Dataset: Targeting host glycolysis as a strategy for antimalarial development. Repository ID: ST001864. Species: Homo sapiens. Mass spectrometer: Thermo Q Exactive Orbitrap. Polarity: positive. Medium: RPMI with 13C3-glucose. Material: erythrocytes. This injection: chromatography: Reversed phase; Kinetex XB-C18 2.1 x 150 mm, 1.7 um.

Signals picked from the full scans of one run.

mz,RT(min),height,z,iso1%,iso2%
779.883,1.23,4.5e6,-,-,-
714.977,1.23,3.8e6,-,-,-
659.748,1.23,3.5e6,-,-,-
779.336,1.23,3.4e6,-,-,-
857.169,1.23,3.1e6,2,99,-
714.392,1.23,3.0e6,-,-,-
659.824,1.23,2.5e6,-,-,-
779.975,1.23,2.0e6,-,-,-
142.030,1.23,1.3e6,-,-,-
444.812,1.23,1.1e6,-,-,-
157.041,1.23,8.9e5,-,-,-
659.979,1.23,8.7e5,-,-,-
213.142,1.23,7.4e5,-,-,-
154.993,1.23,6.4e5,-,-,-
414.215,1.24,1.5e7,1,24,7
158.035,1.24,3.8e6,-,-,-
137.503,1.24,8.8e5,-,-,-
225.010,1.24,8.4e5,-,-,-
370.031,1.24,8.0e5,-,-,-
277.055,1.24,4.0e5,-,-,-
129.013,1.25,1.8e6,-,-,-
157.028,1.25,1.6e6,-,-,-
144.489,1.25,1.4e6,-,-,-
138.018,1.25,1.4e6,-,-,-
65.994,1.25,1.1e6,-,-,-
225.030,1.25,8.0e5,-,-,-
209.055,1.25,5.1e5,-,-,-
79.022,1.26,4.2e9,-,-,-
81.018,1.26,2.1e8,-,-,-
144.988,1.26,1.3e7,-,-,-
188.071,1.26,9.2e6,1,12,-
398.241,1.26,6.9e6,1,20,-
205.097,1.26,5.1e6,-,-,-
146.986,1.26,2.2e6,-,-,-
159.040,1.26,1.0e6,-,-,-
186.944,1.26,5.7e5,-,-,-
157.046,1.26,5.6e5,-,-,-
192.962,1.26,4.7e5,-,-,-
126.022,1.26,4.7e5,-,-,-
293.025,1.26,4.3e5,-,-,-
789.467,1.27,2.7e6,1,46,-
285.100,1.27,1.3e6,-,-,-
83.017,1.27,1.1e6,-,-,-
168.020,1.27,1.0e6,-,-,-
166.501,1.27,9.2e5,-,-,-
189.531,1.27,8.9e5,-,-,-
386.159,1.27,7.7e5,-,-,-
83.022,1.27,6.3e5,-,-,-
149.526,1.27,6.2e5,-,-,-
773.493,1.28,1.5e6,1,55,-
315.006,1.28,7.8e5,-,-,-
146.060,1.28,7.6e5,-,-,-
311.996,1.28,6.3e5,-,-,-
269.968,1.29,1.7e6,-,-,-
81.020,1.29,1.2e6,-,-,-
161.027,1.29,5.7e5,-,-,-
393.020,1.30,3.4e6,1,14,7
390.010,1.30,3.3e6,1,13,-
79.016,1.30,2.7e6,-,-,-
193.961,1.30,1.3e6,1,16,-
148.060,1.31,4.0e7,1,6,1
247.144,1.31,4.7e6,1,17,-
393.286,1.31,4.4e6,1,26,-
271.974,1.31,1.7e6,-,-,-
191.954,1.31,1.2e6,-,-,-
79.053,1.31,5.2e5,-,-,-
221.077,1.31,4.8e5,-,-,-
78.989,1.31,4.4e5,-,-,-
299.978,1.31,4.3e5,-,-,-
157.035,1.32,2.3e8,1,5,10
80.025,1.32,9.7e7,-,-,-
80.021,1.32,3.5e7,-,-,-
123.056,1.32,1.4e7,-,-,-
376.259,1.32,9.6e6,1,22,3
287.978,1.32,5.7e6,1,4,-
146.007,1.32,4.6e6,-,-,-
116.035,1.32,4.1e6,-,-,-
157.515,1.32,3.0e6,-,-,-
120.048,1.32,2.3e6,-,-,-
79.012,1.32,1.8e6,-,-,-
144.490,1.32,1.8e6,-,-,-
509.297,1.32,1.4e6,1,11,-
79.011,1.32,1.1e6,-,-,-
523.313,1.32,1.1e6,1,20,-
176.975,1.32,9.2e5,-,-,-
177.007,1.32,9.2e5,-,-,-
252.108,1.32,8.3e5,-,-,-
147.005,1.32,8.0e5,-,-,-
246.614,1.32,7.4e5,-,-,-
127.980,1.32,7.1e5,-,-,-
158.513,1.32,6.8e5,-,-,-
191.066,1.32,4.9e5,-,-,-
178.971,1.32,4.4e5,-,-,-
421.317,1.32,3.7e5,-,-,-
134.045,1.33,5.0e7,1,5,1
88.040,1.33,6.8e6,-,-,-
473.120,1.33,2.9e6,1,16,-
79.030,1.33,2.6e6,-,-,-
154.993,1.33,1.6e6,-,-,-
97.995,1.33,1.3e6,-,-,-
212.059,1.33,8.1e5,-,-,-
138.998,1.33,6.7e5,-,-,-
431.073,1.33,4.9e5,-,-,-
93.038,1.33,3.8e5,-,-,-
74.025,1.34,2.0e6,-,-,-
112.051,1.34,6.6e5,-,-,-
279.159,1.34,4.8e5,-,-,-
250.006,1.34,3.5e5,-,-,-
137.002,1.35,2.5e7,-,-,-
146.986,1.35,4.0e6,-,-,-
184.995,1.35,2.2e6,-,-,-
427.095,1.35,1.7e6,1,12,-
118.508,1.35,7.8e5,-,-,-
147.984,1.35,7.7e5,-,-,-
226.030,1.35,3.9e5,-,-,-
186.991,1.35,3.7e5,-,-,-
145.988,1.36,8.2e6,-,-,-
176.009,1.36,5.3e6,-,-,-
160.497,1.36,4.3e6,-,-,-
209.964,1.36,3.7e6,-,-,-
138.000,1.36,3.1e6,-,-,-
65.995,1.36,1.6e6,-,-,-
185.993,1.36,1.4e6,-,-,-
137.504,1.36,1.3e6,-,-,-
342.984,1.36,1.1e6,-,-,-
167.499,1.36,1.1e6,-,-,-
140.010,1.36,8.5e5,-,-,-
146.487,1.36,7.9e5,-,-,-
161.495,1.36,6.5e5,-,-,-
289.974,1.36,5.3e5,-,-,-
167.988,1.36,5.3e5,-,-,-
130.159,1.36,4.1e5,-,-,-
328.020,1.36,4.0e5,-,-,-
183.496,1.36,4.0e5,-,-,-
250.991,1.36,3.6e5,-,-,-
144.988,1.37,3.8e7,-,-,-
145.986,1.37,4.3e6,-,-,-
143.990,1.37,2.3e6,-,-,-
165.501,1.37,2.2e6,-,-,-
191.978,1.37,2.2e6,-,-,-
164.967,1.37,1.2e6,-,-,-
105.982,1.37,9.0e5,-,-,-
137.476,1.37,7.4e5,-,-,-
230.966,1.37,5.7e5,-,-,-
74.097,1.37,3.8e5,-,-,-
154.947,1.37,3.7e5,-,-,-
182.945,1.37,3.6e5,-,-,-
79.022,1.38,3.8e9,-,-,-
150.951,1.38,7.5e6,1,2,-
228.965,1.38,2.3e6,-,-,-
145.490,1.38,2.3e6,-,-,-
113.964,1.38,2.2e6,-,-,-
213.963,1.38,2.1e6,-,-,-
259.983,1.38,1.2e6,-,-,-
126.494,1.38,1.1e6,-,-,-
215.958,1.38,1.1e6,-,-,-
145.488,1.38,1.0e6,-,-,-
254.965,1.38,9.0e5,-,-,-
246.931,1.38,8.1e5,-,-,-
225.030,1.38,7.9e5,-,-,-
219.973,1.38,7.4e5,-,-,-
182.977,1.38,6.4e5,-,-,-
210.955,1.38,5.5e5,-,-,-
212.955,1.38,5.2e5,-,-,-
183.995,1.38,5.0e5,-,-,-
148.956,1.38,4.7e5,-,-,-
297.963,1.38,4.5e5,-,-,-
146.490,1.38,4.4e5,-,-,-
166.967,1.38,3.9e5,-,-,-
114.987,1.38,3.9e5,-,-,-
131.975,1.38,3.8e5,-,-,-
265.978,1.38,3.7e5,-,-,-
176.970,1.38,3.6e5,-,-,-
81.018,1.40,1.9e8,1,3,-
256.960,1.40,1.3e7,1,6,16
178.946,1.40,2.6e6,-,-,-
155.991,1.40,9.3e5,-,-,-
134.956,1.40,8.0e5,-,-,-
255.963,1.40,6.0e5,-,-,-
181.970,1.40,4.8e5,-,-,-
79.022,1.41,3.9e9,-,-,-
167.487,1.41,5.9e6,-,-,-
153.489,1.41,5.1e6,-,-,-
260.956,1.41,1.4e6,-,-,-
107.001,1.41,1.3e6,-,-,-
168.485,1.41,1.1e6,-,-,-
78.014,1.41,8.1e5,-,-,-
148.992,1.41,7.8e5,-,-,-
264.968,1.41,6.8e5,-,-,-
274.103,1.41,6.0e5,-,-,-
197.947,1.41,5.1e5,-,-,-
134.920,1.41,5.1e5,-,-,-
166.489,1.41,4.5e5,-,-,-
227.957,1.41,4.5e5,-,-,-
217.015,1.41,4.4e5,-,-,-
127.514,1.41,3.7e5,-,-,-
240.988,1.42,4.6e6,1,5,11
162.974,1.42,1.5e6,-,-,-
275.958,1.42,1.4e6,-,-,-
271.967,1.42,5.8e5,-,-,-
128.951,1.42,4.2e5,-,-,-
152.492,1.42,3.5e5,-,-,-
113.108,1.43,2.2e6,-,-,-
154.487,1.43,1.1e6,-,-,-
167.954,1.43,1.1e6,-,-,-
230.961,1.43,5.4e5,-,-,-
145.097,1.43,4.4e5,-,-,-
79.024,1.44,2.3e7,-,-,-
319.002,1.44,6.3e5,-,-,-
327.991,1.44,5.1e5,-,-,-
217.970,1.44,4.0e5,-,-,-
88.077,1.45,1.3e6,-,-,-
76.040,1.45,7.5e5,-,-,-
76.076,1.45,7.3e5,-,-,-
117.103,1.45,6.5e5,-,-,-
85.077,1.45,5.9e5,-,-,-
153.959,1.45,5.5e5,-,-,-
75.056,1.45,5.4e5,-,-,-
185.965,1.46,8.3e5,-,-,-
152.952,1.46,8.3e5,-,-,-
406.005,1.46,7.1e5,-,-,-
180.984,1.46,5.6e5,-,-,-
219.010,1.46,5.3e5,-,-,-
273.963,1.47,8.6e6,1,5,-
245.968,1.47,4.3e6,-,-,-
168.962,1.47,1.1e6,-,-,-
247.964,1.47,7.7e5,-,-,-
196.957,1.47,7.0e5,-,-,-
79.022,1.48,3.2e9,-,-,-
81.018,1.48,1.6e8,-,-,-
212.934,1.48,5.1e5,-,-,-
290.948,1.48,4.5e5,-,-,-
257.978,1.48,4.2e5,-,-,-
277.906,1.48,3.6e5,-,-,-
79.047,1.51,4.7e5,-,-,-
301.958,1.52,4.6e6,-,-,-
123.056,1.53,1.5e7,1,6,-
150.058,1.53,2.6e6,-,-,-
137.046,1.53,1.9e6,-,-,-
159.031,1.54,9.5e6,-,-,-
81.015,1.54,1.0e6,-,-,-
223.944,1.55,3.2e6,-,-,-
303.953,1.55,4.6e5,-,-,-
193.953,1.55,3.5e5,-,-,-
299.962,1.55,3.4e5,-,-,-
195.949,1.56,4.1e6,1,2,-
116.006,1.56,1.0e6,-,-,-
79.005,1.56,7.8e5,-,-,-
180.984,1.56,6.1e5,-,-,-
236.975,1.56,3.8e5,-,-,-
302.960,1.57,3.5e5,-,-,-
79.022,1.59,2.8e9,-,-,-
338.102,1.59,1.7e6,-,-,-
118.508,1.59,8.5e5,-,-,-
157.042,1.59,5.3e5,-,-,-
127.513,1.60,5.4e5,-,-,-
93.038,1.62,8.1e5,-,-,-
81.018,1.64,1.2e8,-,-,-
182.081,1.65,1.8e6,-,-,-
79.041,1.65,7.0e5,-,-,-
76.040,1.65,4.9e5,-,-,-
136.076,1.66,7.5e5,-,-,-
165.055,1.66,4.9e5,-,-,-
354.096,1.66,3.5e5,-,-,-
330.073,1.67,1.0e6,-,-,-
79.040,1.67,8.9e5,-,-,-
132.102,1.68,1.8e7,-,-,-
86.097,1.68,6.5e6,1,6,-
173.523,1.68,3.3e5,-,-,-
91.022,1.69,7.2e5,-,-,-
308.091,1.70,1.5e8,1,11,4
615.175,1.70,2.6e6,1,25,4
290.135,1.70,2.6e6,1,11,-
439.016,1.70,1.0e6,1,11,-
162.022,1.70,5.3e5,-,-,-
291.065,1.70,5.1e5,-,-,-
324.402,1.70,4.0e5,-,-,-
346.038,1.70,4.0e5,-,-,-
668.085,1.70,4.0e5,1,51,-
130.050,1.70,3.7e5,-,-,-
79.020,1.71,1.3e7,-,-,-
320.091,1.71,4.2e6,1,11,5
179.048,1.71,2.4e6,1,4,-
233.059,1.71,9.9e5,-,-,-
76.023,1.71,4.2e5,-,-,-
191.049,1.71,3.7e5,-,-,-
346.047,1.72,4.3e5,-,-,-
233.982,1.73,1.0e6,-,-,-
267.970,1.73,6.6e5,-,-,-
81.020,1.73,6.0e5,-,-,-
311.996,1.73,5.2e5,-,-,-
113.964,1.74,1.9e6,-,-,-
144.988,1.74,3.5e5,-,-,-
149.023,1.75,3.1e6,-,-,-
128.951,1.75,1.7e6,-,-,-
133.105,1.75,1.2e6,-,-,-
188.071,1.75,5.6e5,-,-,-
79.022,1.76,2.1e9,-,-,-
332.562,1.76,4.3e5,-,-,-
221.973,1.76,3.7e5,-,-,-
81.018,1.77,1.0e8,-,-,-
100.076,1.77,7.2e6,-,-,-
79.022,1.78,1.9e9,-,-,-
114.092,1.78,2.4e6,-,-,-
88.507,1.81,1.1e6,-,-,-
81.026,1.82,3.9e6,-,-,-
79.022,1.83,1.4e9,-,-,-
348.070,1.85,5.0e6,1,11,-
100.015,1.87,7.0e5,-,-,-
136.062,1.87,5.4e5,-,-,-
79.022,1.88,1.5e9,-,-,-
149.023,1.89,3.2e6,-,-,-
114.092,1.89,2.4e6,-,-,-
148.977,1.90,1.1e6,-,-,-
97.512,1.91,1.4e6,-,-,-
251.070,1.91,8.2e5,-,-,-
79.022,1.92,1.3e9,-,-,-
81.018,1.92,6.3e7,-,-,-
113.964,1.94,1.9e6,-,-,-
114.092,1.96,2.3e6,-,-,-
349.054,1.97,3.7e5,-,-,-
149.060,1.98,6.5e5,-,-,-
79.024,1.99,8.1e6,-,-,-
79.016,1.99,1.8e6,-,-,-
79.028,1.99,1.6e6,-,-,-
109.020,1.99,7.6e5,-,-,-
74.061,2.00,9.1e6,-,-,-
113.964,2.00,2.2e6,1,3,-
274.092,2.00,8.5e5,-,-,-
98.513,2.00,4.5e5,-,-,-
81.027,2.01,1.9e6,-,-,-
79.022,2.03,1.1e9,-,-,-
114.092,2.03,2.4e6,-,-,-
176.038,2.08,8.5e5,-,-,-
139.988,2.08,7.2e5,-,-,-
113.964,2.09,2.4e6,-,-,-
81.521,2.09,7.2e5,-,-,-
98.513,2.09,4.6e5,-,-,-
97.992,2.09,4.0e5,-,-,-
141.983,2.09,3.4e5,-,-,-
81.026,2.10,1.8e6,-,-,-
172.977,2.12,3.7e5,-,-,-
130.050,2.13,2.7e6,-,-,-
114.092,2.13,2.4e6,-,-,-
128.951,2.13,2.3e6,-,-,-
143.959,2.13,4.6e5,-,-,-
79.022,2.15,6.9e8,-,-,-
149.023,2.15,4.4e6,-,-,-
81.018,2.17,3.8e7,-,-,-
80.021,2.17,6.7e6,-,-,-
141.959,2.19,1.4e6,-,-,-
149.023,2.20,5.1e6,-,-,-
163.940,2.21,4.4e5,-,-,-
79.022,2.22,5.8e8,-,-,-
80.021,2.26,5.6e6,-,-,-
81.018,2.27,3.1e7,-,-,-
116.972,2.27,6.8e5,-,-,-
107.951,2.27,6.1e5,-,-,-
125.961,2.32,5.2e5,-,-,-
159.969,2.33,6.2e5,-,-,-
79.022,2.34,5.2e8,-,-,-
135.945,2.37,9.0e5,-,-,-
74.061,2.38,8.1e6,-,-,-
131.974,2.40,5.5e5,-,-,-
307.083,2.41,3.4e6,2,28,-
113.964,2.41,2.6e6,1,3,-
98.513,2.41,5.6e5,-,-,-
79.022,2.43,4.3e8,-,-,-
182.985,2.43,5.3e5,-,-,-
79.022,2.46,4.5e8,-,-,-
74.061,2.46,9.8e6,-,-,-
81.026,2.46,1.0e6,-,-,-
113.964,2.48,2.3e6,1,3,-
98.513,2.49,5.0e5,-,-,-
154.990,2.50,5.6e5,-,-,-
111.021,2.51,6.9e5,-,-,-
171.993,2.51,6.6e5,-,-,-
199.988,2.51,6.2e5,-,-,-
81.018,2.52,1.6e7,-,-,-
184.986,2.55,1.0e6,-,-,-
161.970,2.55,5.9e5,-,-,-
186.981,2.55,4.2e5,-,-,-
79.022,2.57,3.7e8,-,-,-
81.018,2.58,1.8e7,-,-,-
301.141,2.60,3.6e5,-,-,-
100.076,2.62,9.2e6,-,-,-
79.022,2.63,3.1e8,-,-,-
70.014,2.63,9.5e5,-,-,-
81.018,2.67,1.4e7,-,-,-
74.061,2.67,1.0e7,-,-,-
81.018,2.76,1.4e7,-,-,-
100.076,2.77,1.1e7,-,-,-
238.928,2.77,7.4e5,-,-,-
210.933,2.77,6.0e5,-,-,-
102.034,2.78,6.1e5,-,-,-
169.977,2.79,6.1e5,-,-,-
74.061,2.85,9.9e6,-,-,-
79.022,2.87,2.7e8,-,-,-
100.076,2.87,1.0e7,-,-,-
100.076,2.95,1.2e7,-,-,-
81.018,2.98,1.2e7,-,-,-
